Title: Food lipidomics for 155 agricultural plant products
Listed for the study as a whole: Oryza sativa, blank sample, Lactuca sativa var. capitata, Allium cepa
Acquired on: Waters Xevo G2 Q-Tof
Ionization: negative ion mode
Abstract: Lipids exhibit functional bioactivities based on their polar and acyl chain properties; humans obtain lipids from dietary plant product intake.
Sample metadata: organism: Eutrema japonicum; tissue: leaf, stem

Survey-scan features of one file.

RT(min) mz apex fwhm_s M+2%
13.33 324.712 2.1e2 2 -
13.34 187.861 3.9e2 3 -
13.34 174.956 2.4e2 4 -
13.34 669.453 2.9e2 3 -
13.34 168.877 2.5e2 1 -
13.35 107.024 1.6e2 1 -
13.36 219.848 4.1e2 6 -
13.37 109.042 4.9e2 2 -
13.37 197.811 2.0e2 3 -
13.37 144.881 3.9e2 2 -
13.37 160.842 2.6e2 2 -
13.38 162.842 2.4e2 3 -
13.38 210.951 3.3e2 7 -
13.38 261.895 1.7e2 4 -
13.38 189.862 1.6e2 2 -
13.39 187.853 1.9e2 2 -
13.39 141.869 2.9e2 2 -
13.39 214.875 5.5e2 2 -
13.39 136.862 2.4e2 5 -
13.39 146.963 1.7e2 3 -
13.40 109.039 5.3e2 6 -
13.41 187.867 2.9e2 2 -
13.41 322.711 2.7e2 2 -
13.41 174.953 1.5e2 2 -
13.41 195.813 2.4e2 4 -
13.42 180.923 4.9e2 5 -
13.43 189.861 3.5e2 1 -
13.43 195.813 2.4e2 4 -
13.43 324.710 2.2e2 4 -
13.43 143.866 1.6e2 2 -
13.43 669.464 3.5e2 2 -
13.43 144.881 2.9e2 3 -
13.44 276.738 3.1e2 2 -
13.44 174.956 1.9e2 2 -
13.45 106.037 1.7e2 4 -
13.45 121.038 4.3e2 2 -
13.45 182.920 3.5e2 2 -
13.45 134.033 1.8e2 3 -
13.46 219.843 3.8e2 2 -
13.46 669.450 2.6e2 2 -
